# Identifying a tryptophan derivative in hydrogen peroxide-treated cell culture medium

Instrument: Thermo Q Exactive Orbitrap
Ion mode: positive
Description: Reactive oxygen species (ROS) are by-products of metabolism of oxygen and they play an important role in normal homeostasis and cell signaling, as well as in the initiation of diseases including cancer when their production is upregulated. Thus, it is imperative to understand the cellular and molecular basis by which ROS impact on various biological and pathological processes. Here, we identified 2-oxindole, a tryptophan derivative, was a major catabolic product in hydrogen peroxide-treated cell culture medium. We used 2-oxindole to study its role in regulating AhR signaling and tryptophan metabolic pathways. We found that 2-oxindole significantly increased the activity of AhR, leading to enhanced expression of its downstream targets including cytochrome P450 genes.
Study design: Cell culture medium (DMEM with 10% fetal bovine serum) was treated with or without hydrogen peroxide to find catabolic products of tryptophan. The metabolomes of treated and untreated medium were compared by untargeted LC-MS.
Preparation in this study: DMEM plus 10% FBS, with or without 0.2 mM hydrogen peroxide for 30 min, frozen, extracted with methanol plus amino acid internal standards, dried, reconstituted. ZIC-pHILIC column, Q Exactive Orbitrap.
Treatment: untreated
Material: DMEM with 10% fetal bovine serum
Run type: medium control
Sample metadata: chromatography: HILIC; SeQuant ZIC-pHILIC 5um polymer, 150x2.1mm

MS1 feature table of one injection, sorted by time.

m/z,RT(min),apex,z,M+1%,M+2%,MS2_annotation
106.0501,11.82,2.2e7,1,3,1,C3H7NO3 [M+H]+
88.0398,11.82,1.1e6,1,3,-,
107.0471,11.86,7.1e6,1,3,1,
110.0572,11.88,2.5e6,-,-,-,
83.0609,11.88,1.4e6,-,-,-,
212.0425,11.92,8.5e6,1,3,1,
184.1188,11.92,1.4e6,-,-,-,
246.1094,11.94,6.5e5,1,9,5,
74.0970,11.99,1.4e6,-,-,-,
401.1373,12.03,8.4e5,1,10,5,
156.0764,12.12,1.1e7,1,5,-,histidine; C6H9N3O2 [M+H]+
165.0876,12.12,5.2e6,-,-,-,
400.1403,12.12,1.2e6,-,-,-,
399.1434,12.12,9.9e5,-,-,-,
118.0793,12.12,5.2e5,-,-,-,
110.0715,12.14,1.4e6,-,-,-,C5H8N3+
192.0320,12.27,1.5e7,1,6,4,
196.0391,12.27,4.4e6,1,2,3,
146.0268,12.27,2.8e6,1,3,2,
150.0339,12.27,5.8e5,-,-,-,
214.0138,12.29,1.1e6,1,5,3,
234.0764,12.57,1.0e6,-,-,-,
335.0728,12.66,4.3e6,1,9,2,C9H20O11P+
106.0865,12.66,2.0e6,1,3,-,
309.1647,12.66,9.3e5,1,11,-,
357.0546,12.66,8.7e5,1,9,2,
262.0498,12.71,2.1e6,1,3,2,
311.1096,12.89,6.3e6,1,9,1,
310.1124,12.89,4.8e6,-,-,-,
144.9819,12.91,2.6e6,-,-,-,
146.9801,12.96,1.2e6,-,-,-,
176.9612,12.96,5.6e5,-,-,-,
198.0967,13.12,9.7e5,1,4,-,
203.0520,13.14,2.7e6,1,4,-,
309.0871,13.14,5.0e5,-,-,-,
74.0970,13.23,3.0e6,1,4,-,
258.1093,13.36,8.9e5,1,6,-,
337.1707,13.41,3.2e6,1,11,1,
347.1789,13.41,1.0e6,1,4,1,
104.0712,13.48,4.9e5,-,-,-,
